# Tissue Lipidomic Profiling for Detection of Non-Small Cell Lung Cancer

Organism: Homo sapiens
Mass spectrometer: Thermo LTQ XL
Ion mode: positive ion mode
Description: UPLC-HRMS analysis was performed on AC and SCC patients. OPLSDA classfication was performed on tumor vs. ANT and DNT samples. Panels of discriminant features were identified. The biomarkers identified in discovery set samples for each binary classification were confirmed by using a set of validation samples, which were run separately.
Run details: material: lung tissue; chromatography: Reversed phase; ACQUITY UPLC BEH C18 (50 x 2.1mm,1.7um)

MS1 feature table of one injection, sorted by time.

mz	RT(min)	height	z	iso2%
944.8036	15.58	8.8e5	-	-
1059.9260	15.58	7.9e5	-	-
545.5077	15.58	7.1e5	-	-
119.7694	15.58	7.0e5	-	-
948.7996	15.60	6.6e6	1	-
452.3215	15.60	3.9e6	1	-
962.8293	15.60	1.4e6	-	-
964.8178	15.60	9.7e5	-	-
748.5419	15.60	9.4e5	-	-
967.8498	15.60	8.2e5	-	-
1048.9108	15.60	7.6e5	-	-
165.0910	15.60	6.7e5	-	-
919.7126	15.62	3.3e6	-	-
102.7540	15.62	1.4e6	-	-
1022.8942	15.62	7.3e5	-	-
1058.9241	15.62	7.0e5	-	-
1003.8331	15.64	1.8e6	-	-
865.7252	15.64	1.6e6	1	-
124.0871	15.64	8.3e5	-	-
929.8371	15.64	7.7e5	-	-
690.6180	15.66	3.7e6	1	-
782.7215	15.66	3.4e6	1	-
965.8234	15.66	1.2e6	-	-
102.8655	15.66	1.1e6	-	-
386.3527	15.66	1.0e6	-	-
891.7389	15.66	1.0e6	1	-
205.0682	15.66	7.3e5	-	-
808.7374	15.68	5.6e6	1	-
920.7167	15.68	2.3e6	-	-
945.7283	15.68	1.4e6	-	-
966.8434	15.68	1.3e6	-	-
839.7102	15.68	9.4e5	-	-
201.1636	15.68	7.0e5	-	-
102.0917	15.70	5.5e6	-	-
671.5729	15.70	3.6e6	1	-
1017.9355	15.70	3.2e6	1	-
161.1323	15.70	2.9e6	-	-
386.3778	15.70	2.6e6	-	-
893.8315	15.70	1.5e6	-	-
135.1167	15.70	1.4e6	-	-
149.1324	15.70	1.4e6	-	-
381.0789	15.70	1.4e6	-	-
243.2106	15.70	1.3e6	-	-
723.5098	15.70	1.1e6	-	-
119.0857	15.70	9.5e5	-	-
189.1636	15.70	9.4e5	-	-
367.1097	15.70	9.2e5	-	-
548.5402	15.70	7.5e5	-	-
929.7562	15.72	3.6e6	1	-
147.1166	15.72	2.1e6	-	-
102.7543	15.72	2.0e6	-	-
175.1479	15.72	1.8e6	-	-
610.5913	15.72	1.4e6	-	-
133.1011	15.72	1.2e6	-	-
1138.9494	15.72	1.1e6	1	-
549.4871	15.74	5.2e6	1	-
1051.9135	15.74	4.5e6	1	28
827.7086	15.74	3.2e6	1	-
992.8773	15.74	2.4e6	1	42
584.6124	15.74	1.8e6	1	-
245.2263	15.74	7.3e5	-	-
692.6310	15.74	6.8e5	-	-
100.1989	15.76	9.0e6	-	-
869.6991	15.76	5.1e6	1	-
848.8377	15.76	2.6e6	-	-
523.4713	15.76	1.9e6	-	-
263.2367	15.76	7.7e5	-	-
218.6932	15.79	3.8e6	2	-
218.9440	15.79	2.0e6	-	-
910.8575	15.79	1.3e6	-	-
236.1491	15.79	1.0e6	-	-
304.2998	15.79	7.1e5	-	-
857.7580	15.81	5.7e6	1	32
100.3105	15.81	2.9e6	-	-
552.5068	15.81	1.7e6	-	-
479.3728	15.81	1.2e6	-	-
212.1893	15.81	1.2e6	-	-
225.1969	15.81	9.2e5	-	-
682.4856	15.81	9.1e5	-	-
327.0779	15.81	9.0e5	-	-
942.8457	15.83	7.6e6	-	-
100.0859	15.83	2.7e6	-	-
100.1974	15.83	1.8e6	-	-
212.4403	15.83	7.6e5	-	-
101.8670	15.83	7.3e5	-	-
921.7286	15.85	5.8e6	1	-
950.8139	15.85	5.6e6	1	-
1005.8527	15.85	2.8e6	-	-
977.8319	15.85	9.2e5	-	-
941.8267	15.87	6.0e6	-	-
1004.8455	15.87	2.7e6	-	-
102.9782	15.87	1.9e6	-	-
463.3778	15.87	1.6e6	1	-
972.8354	15.89	7.8e5	-	-
119.1068	15.91	2.5e6	-	-
1048.9422	15.91	2.0e6	1	-
938.8152	15.91	1.1e6	-	-
846.6211	15.91	1.1e6	-	-
563.5033	15.91	8.1e5	-	-
867.7390	15.93	2.2e6	1	-
893.7563	15.93	1.5e6	1	-
874.6488	15.93	1.5e6	-	-
386.3528	15.93	7.6e5	-	-
1083.8970	15.93	7.0e5	-	-
623.5028	15.93	6.9e5	-	-
914.8159	15.95	6.9e6	-	-
810.7528	15.95	6.3e6	1	20
940.8325	15.95	1.5e6	-	-
1065.9312	15.95	1.0e6	-	-
598.6282	15.95	8.7e5	-	-
1031.8653	15.95	8.3e5	-	-
883.7143	15.95	7.8e5	-	-
548.5398	15.95	7.2e5	-	-
931.7702	15.96	5.0e6	1	-
102.9783	15.96	3.1e6	-	-
103.0898	15.96	2.1e6	-	-
947.7445	15.96	1.8e6	-	-
969.8676	15.96	1.2e6	-	-
1081.8885	15.96	1.1e6	-	-
957.7860	15.96	8.8e5	-	-
381.0792	15.96	7.6e5	-	-
967.8432	16.00	1.7e6	-	-
1079.9441	16.02	4.7e6	1	-
1058.9249	16.02	2.2e6	-	-
886.8574	16.02	1.1e6	-	-
1006.8622	16.04	3.9e6	-	-
983.8566	16.04	8.3e5	-	-
666.4628	16.04	7.3e5	-	-
944.8619	16.06	7.5e6	-	-
924.7476	16.06	4.4e6	-	-
219.1971	16.06	2.6e6	-	-
219.4479	16.06	1.7e6	-	-
553.5097	16.06	1.7e6	-	-
876.0844	16.06	1.2e6	-	-
212.6933	16.06	8.5e5	-	-
100.8619	16.06	8.2e5	-	-
629.5486	16.06	6.9e5	-	-
943.8442	16.08	6.9e6	-	-
100.5346	16.08	3.6e6	-	-
100.3097	16.08	3.0e6	3	-
1053.9280	16.08	2.2e6	1	-
668.6321	16.08	1.9e6	1	-
859.7726	16.08	1.6e6	-	-
912.8717	16.08	1.6e6	1	-
871.7131	16.10	4.7e6	1	-
1007.8661	16.10	2.4e6	-	-
100.4210	16.10	2.3e6	-	-
885.7900	16.10	1.2e6	-	-
225.7009	16.10	1.1e6	-	-
831.7320	16.10	1.0e6	-	-
103.3132	16.10	9.6e5	-	-
147.1167	16.10	8.0e5	-	-
923.7454	16.12	7.5e6	-	-
552.5062	16.12	5.8e6	-	-
103.2020	16.12	1.7e6	-	-
858.7900	16.12	1.6e6	-	-
961.8923	16.12	1.1e6	-	-
738.6231	16.12	8.1e5	-	-
1025.9028	16.14	5.2e6	1	30
970.8782	16.14	1.5e6	1	-
934.7900	16.14	1.5e6	-	-
413.3411	16.14	1.4e6	-	-
845.6988	16.14	1.4e6	-	-
832.7742	16.14	9.3e5	-	-
1048.9390	16.14	7.2e5	-	-
415.3567	16.15	1.2e6	-	-
1065.8938	16.15	9.8e5	-	-
117.9923	16.15	9.5e5	-	-
545.5081	16.15	8.4e5	-	-
794.7219	16.15	7.6e5	-	-
1102.9808	16.15	7.1e5	-	-
724.5275	16.17	8.9e5	-	-
844.7390	16.17	6.9e5	-	-
846.7040	16.19	9.9e5	-	-
887.8617	16.19	9.9e5	-	-
591.5343	16.19	8.7e5	-	-
1049.9419	16.19	7.9e5	-	-
838.7848	16.21	6.7e6	1	20
834.7896	16.21	1.6e6	1	-
869.7555	16.21	1.3e6	-	-
605.6058	16.21	8.4e5	-	-
959.8030	16.21	8.3e5	-	-
1066.8983	16.21	7.5e5	-	-
911.8272	16.21	7.3e5	-	-
829.7246	16.23	3.8e6	1	-
895.7694	16.23	1.8e6	-	-
747.6062	16.23	8.5e5	-	-
663.5729	16.25	7.6e5	-	-
933.7872	16.27	2.1e6	-	-
969.8581	16.27	1.1e6	-	-
884.8073	16.27	1.0e6	1	-
1064.9386	16.27	9.6e5	1	-
748.6113	16.27	6.8e5	-	-
100.5352	16.29	4.7e6	-	-
530.3239	16.29	1.0e6	1	-
949.7568	16.29	9.2e5	-	-
1034.8937	16.29	7.5e5	-	-
935.8024	16.31	2.5e6	1	-
972.8938	16.31	2.1e6	1	-
100.7582	16.31	1.6e6	-	-
